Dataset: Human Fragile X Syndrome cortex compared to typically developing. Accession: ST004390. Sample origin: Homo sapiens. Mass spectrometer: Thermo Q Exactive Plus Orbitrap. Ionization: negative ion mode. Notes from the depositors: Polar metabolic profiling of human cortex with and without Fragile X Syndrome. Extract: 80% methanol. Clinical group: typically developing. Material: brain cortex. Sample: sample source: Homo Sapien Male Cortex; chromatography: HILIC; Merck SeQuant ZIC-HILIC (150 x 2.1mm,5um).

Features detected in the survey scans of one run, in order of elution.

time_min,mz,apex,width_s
15.51,135.030,3.4e4,9
15.51,188.057,3.4e4,6
15.51,160.062,3.3e4,6
15.51,161.082,3.3e4,6
15.51,110.024,3.3e4,20
15.51,214.073,3.1e4,9
15.51,158.046,3.0e4,7
15.51,111.055,2.8e4,7
15.58,128.034,2.5e5,13
15.58,96.968,1.6e5,12
15.60,262.908,2.9e4,4
15.63,116.070,3.0e5,9
15.63,121.028,2.8e5,9
15.65,125.899,2.8e4,18
15.68,78.958,1.5e5,6
15.70,143.107,2.4e5,13
15.70,131.035,1.7e5,10
15.70,158.046,2.9e4,9
15.73,206.163,2.8e4,22
15.78,94.992,2.4e5,10
15.78,74.992,2.1e5,12
15.78,138.066,3.0e4,9
15.80,162.960,1.0e5,56
15.80,156.894,2.8e4,25
15.85,121.040,1.4e5,10
15.85,174.040,7.6e4,10
15.85,124.006,4.3e4,7
15.90,94.992,2.5e5,7
15.90,96.968,1.5e5,20
15.90,78.958,1.3e5,32
15.95,117.927,2.2e5,64
15.95,121.051,1.4e5,22
15.95,200.093,2.8e4,12
15.99,116.070,2.4e5,9
15.99,122.035,2.3e5,12
15.99,90.970,1.5e5,15
15.99,147.030,3.9e4,13
15.99,169.051,3.4e4,32
15.99,164.082,2.8e4,26
16.02,128.034,1.8e5,15
16.02,199.133,3.2e4,35
16.02,144.110,2.9e4,44
16.04,135.067,3.6e4,7
16.07,196.062,3.8e4,28
16.09,121.051,1.6e5,9
16.09,199.097,3.2e4,96
16.12,148.051,2.1e5,20
16.14,162.957,2.9e4,10
16.16,94.992,2.7e5,18
16.16,116.079,2.8e4,20
16.19,116.024,6.9e4,29
16.19,174.066,5.5e4,29
16.19,188.057,4.8e4,22
16.19,200.057,4.5e4,32
16.19,158.035,3.7e4,20
16.19,203.093,3.5e4,9
16.19,119.060,3.2e4,25
16.19,200.093,3.2e4,13
16.19,142.040,3.1e4,25
16.21,102.055,3.0e5,7
16.24,155.107,3.0e4,67
16.26,205.073,4.3e4,32
16.26,138.030,4.1e4,32
16.26,201.113,2.8e4,10
16.29,94.992,2.8e5,4
16.29,143.107,2.3e5,26
16.29,150.030,6.3e4,34
16.29,138.066,4.7e4,32
16.29,132.019,3.0e4,10
16.29,130.050,3.0e4,39
16.31,134.035,2.7e5,34
16.31,131.035,2.6e5,35
16.31,107.024,1.7e5,34
16.31,124.050,1.4e5,20
16.31,186.078,1.0e5,34
16.31,173.046,9.5e4,34
16.31,146.035,9.0e4,34
16.31,202.073,8.7e4,34
16.31,152.046,8.3e4,19
16.31,216.089,6.5e4,34
16.31,166.061,6.2e4,32
16.31,178.061,5.8e4,28
16.31,123.019,5.8e4,32
16.31,201.078,5.7e4,32
16.31,120.019,5.6e4,31
16.31,158.046,5.6e4,29
16.31,188.057,5.3e4,6
16.31,183.067,4.7e4,38
16.31,137.046,4.6e4,10
16.31,158.035,4.4e4,6
16.31,162.078,4.3e4,34
16.31,199.062,4.2e4,32
16.31,210.078,4.2e4,31
16.31,159.030,4.1e4,18
16.31,203.093,4.1e4,6
16.31,172.051,4.0e4,28
16.31,161.082,3.8e4,32
16.31,165.077,3.8e4,9
16.31,162.030,3.7e4,20
16.31,212.094,3.6e4,34
16.31,142.040,3.6e4,6
16.31,191.093,3.5e4,32
16.31,176.057,3.4e4,9
16.31,111.055,3.4e4,35
16.31,94.003,3.3e4,12
16.31,151.061,3.0e4,13
16.31,215.093,3.0e4,6
16.31,185.046,2.9e4,6
16.36,90.970,1.7e5,22
16.36,135.067,3.4e4,13
16.36,96.055,3.2e4,32
16.36,133.059,3.1e4,20
16.36,194.896,3.1e4,9
16.46,102.055,2.9e5,7
